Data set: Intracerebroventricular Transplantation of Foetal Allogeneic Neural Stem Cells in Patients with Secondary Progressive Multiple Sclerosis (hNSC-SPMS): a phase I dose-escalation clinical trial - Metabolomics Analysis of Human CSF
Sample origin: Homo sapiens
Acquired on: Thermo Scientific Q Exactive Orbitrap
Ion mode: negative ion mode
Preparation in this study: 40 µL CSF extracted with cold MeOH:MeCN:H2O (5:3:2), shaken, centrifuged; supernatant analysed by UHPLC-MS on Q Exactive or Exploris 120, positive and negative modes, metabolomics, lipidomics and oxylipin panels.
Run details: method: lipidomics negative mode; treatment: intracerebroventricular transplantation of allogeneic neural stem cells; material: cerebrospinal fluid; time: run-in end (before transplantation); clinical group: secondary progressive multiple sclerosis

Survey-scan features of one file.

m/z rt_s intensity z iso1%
171.077 68 1.4e4 - -
178.087 68 1.1e4 - -
223.122 68 5.5e4 - -
198.113 68 3.4e4 - -
265.156 68 2.5e4 - -
255.172 68 2.1e4 - -
210.113 68 1.9e4 - -
206.906 68 1.8e4 - -
398.944 68 1.7e4 - -
168.002 68 1.6e4 - -
447.034 68 1.6e4 - -
200.128 68 1.6e4 - -
166.061 68 1.5e4 - -
203.904 68 1.2e4 - -
159.938 68 1.2e4 - -
152.034 68 9.0e3 - -
152.090 68 8.3e3 - -
172.097 68 3.7e4 - -
275.114 68 3.0e4 - -
222.938 68 2.8e4 - -
240.871 68 2.3e4 - -
294.182 68 2.0e4 - -
218.999 68 1.7e4 - -
384.950 68 1.7e4 - -
148.087 68 1.1e4 - -
130.086 68 1.0e4 - -
135.044 68 7.8e3 - -
248.141 69 5.8e4 - -
157.086 69 3.6e4 - -
242.221 69 2.3e4 - -
183.138 69 1.5e4 - -
189.124 69 1.5e4 - -
162.019 69 1.0e4 - -
239.444 69 8.5e4 - -
237.136 69 1.8e4 - -
212.140 69 1.6e4 - -
230.130 69 1.4e4 - -
149.071 70 8.4e4 - -
238.677 70 4.1e4 - -
223.681 70 2.1e4 - -
245.151 70 1.9e4 - -
273.136 70 1.9e4 - -
276.136 70 1.3e4 - -
212.075 70 1.8e4 - -
191.128 70 1.6e4 - -
237.992 70 1.1e4 - -
155.061 70 8.2e3 - -
270.146 70 2.3e4 - -
466.112 70 1.2e4 - -
138.074 70 1.1e4 - -
316.979 70 1.1e4 - -
198.076 70 9.9e3 - -
189.066 70 9.0e3 - -
260.141 71 2.9e4 - -
301.006 71 2.9e4 - -
257.151 71 2.3e4 - -
241.119 71 1.7e4 - -
207.124 71 1.0e4 - -
222.317 71 9.7e3 - -
225.160 71 2.0e4 - -
236.104 71 1.7e4 - -
218.093 71 1.7e4 - -
165.085 71 1.4e4 - -
344.999 71 1.4e4 - -
182.118 71 1.2e4 - -
128.070 71 1.1e4 - -
431.033 71 1.0e4 - -
159.101 71 8.7e3 - -
183.067 71 7.3e3 - -
269.013 71 1.9e4 - -
245.140 71 1.6e4 - -
147.066 71 1.5e4 - -
284.031 71 1.4e4 - -
295.166 71 1.4e4 - -
595.121 71 1.3e4 - -
170.093 71 1.3e4 - -
306.182 71 1.3e4 - -
276.171 72 1.8e4 - -
237.871 72 1.7e4 - -
126.055 72 1.5e4 - -
225.757 72 1.3e4 - -
189.979 72 1.3e4 - -
179.082 72 4.4e4 - -
200.082 72 1.9e4 - -
132.044 72 1.8e4 - -
201.904 72 1.7e4 - -
270.215 72 1.5e4 - -
281.249 72 1.5e4 - -
154.106 72 1.3e4 - -
134.060 72 1.0e4 - -
174.992 73 3.7e4 - -
197.093 73 3.7e4 - -
335.975 73 1.4e4 - -
462.138 73 1.2e4 - -
259.119 73 1.5e4 - -
137.034 73 7.6e3 - -
226.144 73 2.5e4 - -
177.066 73 2.4e4 - -
235.109 73 1.3e4 - -
374.992 73 1.3e4 - -
373.063 73 1.0e4 - -
164.090 73 9.8e3 - -
154.050 74 1.7e4 - -
202.108 74 1.4e4 - -
246.981 74 1.3e4 - -
288.147 74 1.1e4 - -
160.087 74 1.1e4 - -
158.974 74 7.7e4 - -
143.107 74 2.7e4 - -
376.988 74 1.3e4 - -
198.905 74 1.2e4 - -
317.977 74 9.1e3 - -
400.999 74 7.8e3 - -
238.120 75 1.8e4 - -
210.133 75 1.3e4 - -
206.118 75 9.9e3 - -
241.110 75 9.8e3 - -
295.166 75 8.2e3 - -
218.129 75 1.3e4 - -
327.193 75 1.1e4 - -
183.138 75 9.4e3 - -
239.201 75 8.8e3 - -
177.967 76 1.5e4 - -
174.954 76 1.0e4 - -
272.141 76 9.8e3 - -
279.172 76 2.2e4 - -
174.001 76 1.7e4 - -
209.067 76 1.2e4 - -
151.060 76 1.2e4 - -
166.083 76 8.6e3 - -
223.379 76 8.6e4 - -
143.045 76 7.2e4 - -
243.135 76 1.3e4 - -
263.140 76 1.3e4 - -
194.081 76 1.1e4 - -
179.056 76 9.6e3 - -
257.239 77 1.6e4 - -
240.136 77 1.5e4 - -
522.083 77 1.4e4 - -
285.027 77 1.4e4 - -
215.165 77 1.2e4 - -
214.189 77 1.1e4 - -
303.024 77 9.8e3 - -
235.978 77 2.3e4 - -
172.141 77 1.3e4 - -
128.034 77 1.2e4 - -
146.024 77 1.1e4 - -
159.102 77 9.6e3 - -
253.217 78 2.9e4 - -
255.172 78 1.9e4 - -
277.167 78 1.6e4 - -
237.136 78 1.4e4 - -
431.033 78 1.4e4 - -
284.170 78 1.3e4 - -
163.050 78 7.5e3 - -
169.097 78 6.2e4 - -
248.079 78 5.2e4 - -
159.014 78 2.9e4 - -
508.121 78 1.8e4 - -
301.167 78 1.5e4 - -
233.105 78 1.4e4 - -
746.138 78 1.1e4 - -
224.380 79 3.5e4 - -
297.244 79 2.3e4 - -
281.151 79 1.9e4 - -
287.152 79 1.9e4 - -
201.103 79 1.4e4 - -
241.120 79 1.4e4 - -
160.097 79 1.2e4 - -
182.101 79 1.2e4 - -
304.167 79 1.2e4 - -
161.082 79 8.0e3 - -
158.974 79 1.1e5 - -
268.167 79 1.6e4 - -
376.988 79 1.6e4 - -
305.031 79 1.5e4 - -
189.006 79 1.5e4 - -
301.144 79 1.5e4 - -
129.054 79 1.2e4 - -
137.034 79 9.0e3 - -
148.087 79 8.5e3 - -
167.082 79 6.1e4 - -
308.162 79 2.0e4 - -
310.177 79 1.8e4 - -
242.140 79 1.8e4 - -
182.118 79 1.7e4 - -
224.128 79 1.7e4 - -
375.042 79 1.5e4 - -
249.124 79 1.5e4 - -
198.076 79 1.2e4 - -
188.009 79 1.2e4 - -
170.093 79 1.2e4 - -
142.040 79 1.1e4 - -
158.126 79 9.7e3 - -
146.965 80 5.9e4 - -
222.933 80 5.1e4 - -
151.005 80 4.8e4 - -
236.104 80 1.9e4 - -
225.757 80 1.8e4 - -
171.077 80 1.5e4 - -
143.081 80 1.3e4 - -
169.086 80 1.3e4 - -
154.106 80 1.0e4 - -
191.101 80 1.0e4 - -
141.052 80 7.7e3 - -
497.167 80 3.1e4 - -
206.129 80 2.5e4 - -
253.155 80 2.2e4 - -
128.070 80 1.0e4 - -
154.061 80 8.3e3 - -
152.967 80 7.3e3 - -
148.076 80 4.6e4 - -
281.187 80 1.8e4 - -
400.946 80 1.7e4 - -
169.061 80 1.6e4 - -
138.091 80 1.2e4 - -
126.904 80 1.1e4 - -
150.066 81 9.0e4 - -
143.045 81 6.6e4 - -
223.122 81 6.4e4 - -
223.677 81 5.5e4 - -
447.134 81 4.9e4 - -
224.672 81 3.4e4 - -
499.090 81 1.9e4 - -
238.990 81 1.8e4 - -
595.100 81 1.6e4 - -
249.135 81 1.5e4 - -
187.133 81 8.9e3 - -
132.922 81 6.8e3 - -
327.193 81 1.5e4 - -
149.060 81 1.2e4 - -
191.107 81 1.2e4 - -
139.075 81 1.1e4 - -
129.091 81 9.3e3 - -
223.133 82 6.8e4 - -
161.045 82 5.2e4 - -
216.124 82 2.2e4 - -
508.121 82 1.4e4 - -
524.135 82 1.4e4 - -
137.071 82 9.5e4 - -
153.102 82 8.3e4 - -
377.058 82 3.9e4 - -
255.055 82 3.1e4 - -
377.985 82 1.4e4 - -
278.151 82 1.3e4 - -
131.070 82 1.2e4 - -
201.103 82 1.2e4 - -
131.035 82 7.5e3 - -
226.987 83 8.4e4 - -
157.097 83 5.7e4 - -
223.108 83 2.1e4 - -
199.098 83 1.2e4 - -
158.938 83 4.3e4 - -
144.102 83 1.6e4 - -
194.081 83 1.5e4 - -
200.173 83 1.4e4 - -
189.124 83 1.4e4 - -
169.061 83 1.3e4 - -
155.061 83 8.2e3 - -
189.103 84 2.4e4 - -
447.083 84 2.2e4 - -
225.160 84 2.2e4 - -
190.985 84 2.1e4 - -
322.177 84 1.9e4 - -
215.093 84 1.8e4 - -
130.065 84 7.1e3 - -
300.044 84 4.4e4 - -
212.129 84 3.7e4 - -
219.007 84 2.0e4 - -
178.087 84 1.0e4 - -
215.009 84 2.4e4 - -
130.086 84 9.1e3 - -
137.071 85 8.9e4 - -
140.070 85 8.2e4 - -
164.082 85 6.8e4 - -
270.215 85 1.7e4 - -
167.118 85 1.2e4 - -
187.009 85 8.5e4 - -
150.008 85 8.1e4 - -
202.029 85 6.8e4 - -
220.995 85 3.7e4 - -
219.113 85 3.5e4 - -
351.035 85 1.9e4 - -
177.967 85 1.7e4 - -
266.151 85 1.3e4 - -
142.019 85 1.3e4 - -
154.946 85 1.1e4 - -
150.066 86 7.7e4 - -
381.071 86 5.9e4 - -
459.203 86 4.1e4 - -
255.196 86 2.8e4 - -
184.009 86 1.8e4 - -
177.102 87 3.9e4 - -
161.071 87 3.5e4 - -
143.070 87 3.0e4 - -
745.138 87 2.8e4 - -
152.967 87 2.1e4 - -
156.102 87 1.9e4 - -
376.988 87 1.8e4 - -
168.019 87 1.6e4 - -
238.677 87 8.9e4 - -
243.035 87 5.0e4 - -
430.685 87 2.9e4 - -
375.042 87 2.1e4 - -
192.102 87 1.9e4 - -
261.042 87 1.1e5 - -
137.071 87 1.0e5 - -
335.570 87 1.0e5 - -
283.085 87 9.2e4 - -
209.030 87 8.0e4 - -
284.268 87 4.3e4 - -
211.133 87 3.2e4 - -
345.034 87 2.2e4 - -
169.016 87 1.5e4 - -
142.086 87 1.5e4 - -
206.996 88 8.6e4 - -
221.129 88 5.9e4 - -
355.998 88 5.8e4 - -
192.981 88 4.2e4 - -
150.988 88 4.1e4 - -
225.757 88 3.4e4 - -
355.000 88 3.3e4 - -
228.124 88 3.0e4 - -
187.087 88 1.9e4 - -
422.850 88 1.7e4 - -
221.048 88 7.0e4 - -
151.087 88 5.0e4 - -
191.983 88 4.8e4 - -
250.156 88 4.0e4 - -
166.993 88 2.0e4 - -
160.934 88 1.6e4 - -
150.008 89 8.9e4 - -
153.102 89 8.4e4 - -
139.086 89 5.5e4 - -
242.038 89 5.4e4 - -
224.672 89 4.2e4 - -
225.124 89 3.8e4 - -
130.040 89 3.3e4 - -
206.093 89 3.2e4 - -
246.125 89 2.3e4 - -
143.990 89 1.3e4 - -
134.955 89 8.8e3 - -
218.006 89 9.2e4 - -
164.082 89 8.8e4 - -
146.965 89 6.9e4 - -
150.011 89 3.6e4 - -
180.113 89 2.4e4 - -
185.092 89 2.3e4 - -
126.055 89 2.3e4 - -
168.002 89 1.8e4 - -
174.954 89 1.7e4 - -
189.006 89 1.2e4 - -
158.892 89 2.0e4 - -
215.093 89 1.7e4 - -
136.050 89 1.2e4 - -
156.066 90 2.4e4 - -
149.060 90 1.4e4 - -
140.071 90 8.6e4 - -
143.045 90 7.9e4 - -
157.122 90 7.9e4 - -
154.086 90 6.2e4 - -
202.987 90 5.7e4 - -
203.029 90 4.8e4 - -
174.066 90 2.3e4 - -
177.066 90 2.1e4 - -
180.077 90 1.9e4 - -
143.081 90 1.7e4 - -
173.092 90 1.2e4 - -
170.093 90 1.2e4 - -
146.024 90 1.1e4 - -
236.992 91 9.1e4 - -
150.066 91 8.6e4 - -
220.995 91 3.0e4 - -
159.055 91 1.6e4 - -
140.082 91 1.6e4 - -
127.000 91 1.4e4 - -
223.119 91 8.5e4 - -
216.114 91 2.7e4 - -
219.125 91 1.9e4 - -
160.097 91 1.7e4 - -
185.154 91 7.2e4 - -
182.093 91 2.4e4 - -
232.109 91 2.4e4 - -
177.967 91 2.0e4 - -
171.066 91 1.8e4 - -
322.177 91 1.6e4 - -
134.060 91 1.3e4 - -
139.050 91 9.4e3 - -
137.071 92 1.0e5 1 11
171.138 92 7.3e4 - -
199.133 92 3.2e4 - -
227.140 92 2.0e4 - -
135.044 92 1.1e4 - -
343.037 92 6.5e4 1 33
217.109 92 2.2e4 - -
168.077 92 1.5e4 - -
374.992 92 1.4e4 - -
168.113 92 1.2e4 - -
134.035 92 1.2e4 - -
209.067 93 2.7e4 - -
